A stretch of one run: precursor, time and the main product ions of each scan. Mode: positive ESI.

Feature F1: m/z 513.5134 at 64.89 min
145.100;84
317.272;45
379.253;86
405.490;71
439.427;35
441.262;157
455.235;91
477.562;125
490.468;56
495.549;1000
496.690;89
502.208;55

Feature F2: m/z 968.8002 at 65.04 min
252.082;157
289.008;97
305.366;197
325.250;191
347.032;132
358.261;328
362.026;89
401.265;188
406.808;150
437.668;337
461.299;160
577.528;118
611.541;274
673.627;334
695.518;779
709.246;418
718.172;423
735.700;90
788.960;242
845.408;101
924.818;261
926.509;124
928.615;567
942.059;266
950.018;404
950.975;1000
951.667;298
965.807;98

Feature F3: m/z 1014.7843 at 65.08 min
532.583;36
550.618;37
607.559;107
630.571;1000
631.258;36
635.583;83
996.807;303

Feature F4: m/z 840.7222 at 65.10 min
207.949;132
297.321;86
325.361;101
367.257;131
381.385;169
383.265;102
481.547;94
483.491;84
512.308;101
553.385;216
567.512;324
633.691;232
655.607;1000
660.780;209
678.674;453
699.630;177
740.591;88
742.766;351
753.654;152
761.497;82
777.767;580
781.576;385
782.548;230
793.479;128
804.779;102
822.746;753
823.816;129
831.551;89

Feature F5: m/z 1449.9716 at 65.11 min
550.624;212
574.577;195
575.533;417
601.079;407
625.482;246
799.539;332
822.431;289
823.375;373
845.509;252
846.447;172
847.606;633
848.532;370
850.055;434
851.541;483
852.597;383
871.499;185
873.357;388
874.560;1000
875.712;676
876.565;704
896.544;204
898.574;235
899.609;237
1070.692;244
1105.983;282
1326.979;181
1407.032;353
1431.130;294

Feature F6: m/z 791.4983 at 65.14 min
264.198;629
438.205;38
444.443;65
507.552;31
526.481;46
536.500;45
600.573;98
612.581;1000
613.259;58
614.705;134
630.602;375
651.569;182
702.716;31
720.793;80
749.529;109
750.972;33
762.815;61
774.845;75
775.635;85

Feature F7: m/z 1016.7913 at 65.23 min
91.054;36
93.070;38
95.086;60
105.070;42
120.966;43
282.279;146
283.283;71
308.295;35
310.310;95
311.313;64
385.274;114
386.277;120
387.281;46
389.305;74
515.539;33
530.529;279
532.545;400
533.548;801
534.551;482
550.551;31
551.561;51
552.563;38
613.514;49
614.518;44
628.507;378
630.521;398
631.525;1000
632.529;670

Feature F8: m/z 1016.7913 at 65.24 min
385.191;55
493.589;44
549.522;48
551.711;105
608.686;40
612.271;51
628.609;197
630.552;486
631.457;1000
632.503;383
707.557;60
709.691;37
825.851;30
997.782;994
998.852;463

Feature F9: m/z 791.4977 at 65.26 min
322.032;227
370.947;80
435.394;1000
605.639;35
606.598;228
608.531;51
650.746;107
668.477;35
693.432;46
709.306;36
748.664;405
756.064;58
772.894;30
773.903;198
774.513;197

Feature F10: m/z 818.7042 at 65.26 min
184.073;1000

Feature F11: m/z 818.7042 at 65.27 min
184.156;30
252.030;11
334.962;8
463.563;25
508.462;34
522.265;7
535.566;13
549.447;39
550.596;17
576.422;27
606.362;26
608.515;8
627.545;15
656.701;38
677.713;37
694.270;18
695.435;25
720.575;37
721.713;18
740.509;13
775.359;14
782.899;19
800.771;9
805.401;15
818.714;1000

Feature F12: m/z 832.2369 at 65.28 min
149.045;400
167.055;79
184.073;350
221.084;473
225.043;202
239.095;224
267.000;34
281.051;380
285.009;282
299.062;443
341.018;161
344.976;110
355.070;1000
359.028;255
400.985;95
415.036;222
418.996;65
429.089;42

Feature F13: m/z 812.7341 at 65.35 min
95.085;31
120.966;114
125.000;45
184.073;1000
185.077;138
207.998;332
264.269;62
265.272;72
605.551;35
754.358;393

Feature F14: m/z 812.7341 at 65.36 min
631.710;50
632.708;105
650.687;73
753.350;48
754.383;1000
755.368;892

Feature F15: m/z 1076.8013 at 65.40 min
265.073;99
500.387;677
573.890;174
770.520;383
779.414;220
901.301;261
978.604;382
1029.386;1000
1042.879;300

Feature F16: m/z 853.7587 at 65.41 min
95.086;70
111.117;46
120.966;432
147.156;46
160.891;45
164.008;518
184.073;138
196.231;48
208.954;42
278.283;103
279.289;91
280.298;119
281.302;99
292.300;1000
293.303;609
306.320;45
320.330;122
321.336;121
597.489;85
634.478;43
672.354;53
673.668;264
690.646;337
702.015;53
712.630;332
810.606;109

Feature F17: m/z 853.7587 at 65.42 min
661.767;38
672.832;161
673.719;1000
674.740;35
675.745;93
690.786;60
691.743;388
835.806;48

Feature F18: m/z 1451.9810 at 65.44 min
444.310;64
597.974;172
727.289;556
805.368;237
860.330;223
906.805;312
944.992;133
1019.070;164
1032.631;1000
1098.540;135
1171.006;281
1190.205;976
1395.257;571
1397.511;331
1402.345;453
1405.080;362
1419.045;120
1420.500;729
1450.263;500

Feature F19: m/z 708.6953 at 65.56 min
184.073;141
264.268;132
495.266;203
551.328;704
607.391;1000
632.638;34
663.455;485
693.349;31

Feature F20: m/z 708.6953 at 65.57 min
313.293;78
451.462;48
452.467;90
607.449;36
632.666;75
650.705;98
663.459;1000
664.227;47
690.701;251
691.639;203
693.345;54

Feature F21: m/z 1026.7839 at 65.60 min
417.362;34
526.426;48
651.393;34
939.013;52
966.733;56
967.915;31
971.556;1000
989.543;48

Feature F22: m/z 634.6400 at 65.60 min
252.268;97
253.272;131
254.276;39
264.269;728
265.272;1000
266.275;346
268.300;214
282.279;158
283.283;220
284.285;88
286.310;35
369.392;33
616.637;120
634.647;50

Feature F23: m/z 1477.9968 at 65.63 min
576.542;113
600.618;132
745.671;115
826.741;242
827.760;426
842.738;114
844.707;240
875.599;219
876.460;451
916.431;149
944.684;233
1093.063;341
1117.867;168
1139.667;120
1164.408;129
1241.926;119
1361.254;167
1378.900;175
1404.338;116
1405.923;252
1430.427;198
1434.130;179
1434.951;177
1435.878;134
1459.394;527
1461.776;181
1464.843;229
1478.004;1000

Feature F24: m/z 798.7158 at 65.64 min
197.052;266
319.048;128
452.543;212
522.033;140
561.561;128
578.235;127
602.647;183
606.692;213
618.616;915
627.675;125
634.441;155
636.729;528
675.525;272
676.465;170
686.652;188
700.583;186
708.762;170
711.382;163
717.619;151
726.303;178
728.660;190
743.286;144
752.982;194
755.561;1000
776.361;130
779.839;257
780.839;522
781.809;187

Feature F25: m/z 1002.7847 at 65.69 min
332.190;229
349.269;112
375.433;298
389.461;428
396.988;233
416.371;329
423.324;503
439.441;237
441.477;101
495.389;182
509.191;405
522.541;264
524.369;641
626.979;523
694.133;267
739.075;945
766.731;236
769.310;95
808.644;434
820.737;152
824.763;332
838.974;166
857.928;172
862.482;755
906.991;327
915.433;509
983.866;497
984.801;1000

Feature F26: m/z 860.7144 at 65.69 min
125.000;30
184.073;1000
185.077;57
207.998;42

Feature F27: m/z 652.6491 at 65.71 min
145.064;72
155.021;66
159.160;68
171.071;75
173.150;64
185.175;66
187.170;67
197.075;70
199.173;78
201.121;67
209.160;55
211.194;68
213.170;57
225.176;64
239.104;57
267.187;67
293.262;59
294.246;93
311.308;78
340.322;86
341.309;703
342.271;661
350.280;61
367.313;110
368.246;151
578.627;93
634.741;1000
635.529;97

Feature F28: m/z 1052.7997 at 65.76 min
401.340;245
414.296;167
416.492;201
417.480;170
429.090;272
430.274;268
464.431;893
470.293;294
526.419;699
544.408;316
666.547;169
691.917;187
726.786;207
735.983;159
748.555;435
752.367;147
764.535;133
766.730;858
768.207;138
869.775;224
892.719;224
907.178;147
969.621;223
975.478;172
977.072;258
993.827;1000
994.531;283
1034.996;493

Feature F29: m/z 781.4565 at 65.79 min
339.992;110
389.413;350
407.417;1000
764.257;421

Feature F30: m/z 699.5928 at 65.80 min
269.303;53
357.256;527
375.369;146
429.312;1000
680.731;37
681.662;453
682.666;57

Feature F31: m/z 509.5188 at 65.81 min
417.496;39
434.483;68
435.482;188
437.518;33
454.522;347
455.497;1000
509.517;199

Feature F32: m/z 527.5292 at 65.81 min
453.482;84
454.536;173
455.527;383
467.255;49
482.427;34
507.589;73
509.519;1000
510.490;43

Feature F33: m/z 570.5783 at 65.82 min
133.031;51
139.109;53
169.166;54
179.171;101
206.114;86
209.241;106
215.203;113
221.266;120
290.354;160
317.365;151
363.385;116
368.267;148
416.367;75
435.523;96
443.524;206
446.109;147
447.425;221
461.693;1000
463.770;258
502.602;123
512.880;127
516.000;120
533.678;695
534.745;54
535.682;278
543.588;198
553.710;91
554.466;133

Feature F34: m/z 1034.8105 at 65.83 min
333.395;39
341.235;69
377.965;31
430.342;45
548.778;30
627.626;1000
628.671;43
935.628;36
996.577;32
1016.889;41

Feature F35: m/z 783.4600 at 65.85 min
184.223;79
340.071;199
341.107;116
342.009;182
389.423;355
390.386;155
391.457;392
407.407;1000
408.408;720
409.433;993
724.686;54
765.837;301
766.446;634

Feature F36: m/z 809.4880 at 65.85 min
265.304;154
402.086;45
469.436;80
601.699;317
628.948;152
629.907;267
632.012;54
646.790;419
655.902;71
707.320;51
713.558;183
753.826;147
756.532;50
774.012;94
777.861;249
781.413;51
785.834;39
790.666;455
791.653;1000

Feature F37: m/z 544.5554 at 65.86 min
241.151;383
341.190;510
417.208;1000
474.443;279
526.445;916
527.708;513

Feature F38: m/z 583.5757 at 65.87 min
405.145;98
457.191;432
475.367;496
487.203;74
488.492;196
493.717;131
511.512;1000
527.471;235
565.624;153
567.121;135

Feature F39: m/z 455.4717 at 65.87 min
135.156;358
139.136;486
154.108;407
165.144;330
216.207;628
230.245;596
231.052;266
234.882;348
243.301;274
244.196;340
245.220;379
273.335;449
280.307;435
285.283;269
286.307;447
300.361;599
301.349;596
328.370;478
343.362;277
356.428;806
357.377;772
371.448;905
379.458;299
383.424;1000
384.720;275
385.467;574
399.415;509
417.302;398

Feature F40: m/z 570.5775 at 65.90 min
185.115;346
423.439;1000
461.339;33
462.528;85
533.868;32
534.686;34
552.932;97
553.702;163
561.157;34

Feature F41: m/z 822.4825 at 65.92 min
320.031;73
359.203;150
445.484;83
484.292;532
594.456;205
679.795;273
750.793;113
803.778;1000
808.362;124

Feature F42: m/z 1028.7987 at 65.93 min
385.135;115
401.331;189
425.132;129
468.247;104
560.585;135
607.551;106
644.650;430
647.249;119
734.517;102
753.764;186
759.689;134
766.711;112
774.699;82
837.762;109
843.893;100
844.828;137
846.851;108
883.950;117
885.739;109
958.287;219
967.803;194
968.802;210
972.547;634
973.573;214
998.938;281
1009.877;467
1010.744;413
1028.785;1000

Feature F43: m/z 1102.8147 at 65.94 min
370.357;53
384.447;44
468.360;54
470.523;50
474.382;72
475.293;66
494.319;127
496.388;68
527.323;106
550.363;421
551.255;52
568.288;266
573.614;39
653.445;67
700.825;51
704.696;54
718.516;56
774.650;255
792.691;1000
817.731;38
864.777;41
919.912;86
959.032;70
961.832;80
989.060;41
1043.864;115
1046.801;67
1084.981;237

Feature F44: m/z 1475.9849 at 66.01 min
95.085;36
109.101;51
121.101;46
176.991;34
256.958;133
265.251;40
274.969;1000
275.972;75
276.974;39
311.256;38
339.290;41
575.508;64
576.507;137
577.514;79
601.520;62
603.532;39
604.542;55
626.524;50
627.529;46
1297.192;54

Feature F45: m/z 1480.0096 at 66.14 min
601.630;181
602.666;453
603.576;401
604.680;381
606.622;210
626.847;146
629.509;125
689.747;160
716.893;120
745.588;125
845.333;144
850.603;135
867.674;143
873.667;210
875.535;119
876.481;785
877.481;1000
878.490;458
879.426;146
881.638;118
892.756;133
900.318;143
903.679;175
997.882;122
1116.856;124
1419.182;168
1424.475;151
1461.279;247

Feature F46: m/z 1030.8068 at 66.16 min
381.100;182
403.741;136
489.484;79
556.593;223
586.380;84
599.506;123
609.440;178
612.619;132
623.456;213
662.445;196
695.798;206
749.697;92
764.456;203
765.683;241
827.844;138
847.661;134
853.334;191
895.969;90
898.950;227
933.582;461
945.872;344
951.815;173
971.792;126
973.803;75
983.790;179
1002.959;255
1011.997;161
1013.000;1000

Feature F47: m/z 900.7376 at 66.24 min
184.042;141
275.038;136
339.221;62
340.337;36
504.779;36
541.422;31
625.520;171
626.641;1000
627.654;324
721.622;47
828.085;43
858.377;41
862.733;34
883.077;82

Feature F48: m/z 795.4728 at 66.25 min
197.064;139
248.743;35
264.195;327
265.284;228
271.290;34
453.371;34
585.648;41
603.691;64
614.673;167
615.607;1000
617.734;137
632.734;141
633.808;284
643.676;57
654.595;35
671.531;37
777.725;131

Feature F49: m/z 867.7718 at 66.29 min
290.867;36
403.478;40
423.506;49
499.554;69
572.537;34
586.643;45
610.548;41
625.349;30
642.850;54
674.812;51
676.354;32
687.791;1000
689.112;31
689.959;103
704.601;78
705.679;152
727.757;56
769.542;33
795.867;31
804.930;136
813.686;42
821.893;63
848.895;64
850.587;267

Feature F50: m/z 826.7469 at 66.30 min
183.963;311
402.338;464
431.476;266
461.400;288
486.462;456
500.858;998
520.356;472
538.571;521
541.362;764
562.696;331
563.475;469
570.452;345
595.912;1000
633.648;425
638.666;391
646.798;653
648.708;612
650.516;343
656.003;588
664.133;276
680.939;288
702.830;309
709.974;387
743.794;490
766.996;350
808.751;671
809.663;795
821.470;370

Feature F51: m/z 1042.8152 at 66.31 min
310.310;139
385.274;146
560.577;777
578.587;47
640.543;55
658.553;1000

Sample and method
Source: Mus musculus
Acquired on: LTQ Orbitrap Velos
Study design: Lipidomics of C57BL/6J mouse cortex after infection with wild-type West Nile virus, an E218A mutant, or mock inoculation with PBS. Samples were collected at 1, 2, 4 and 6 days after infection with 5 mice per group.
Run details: strain: C57BL/6J; treatment: West Nile virus E218A mutant; material: brain cortex; time: 6 days; method: LC-MS/MS lipidomics, positive mode, C18 150 mm; extract: MPLEx chloroform/methanol, lipid phase
Project: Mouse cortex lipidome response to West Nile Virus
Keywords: omics, lipidomics, WNV
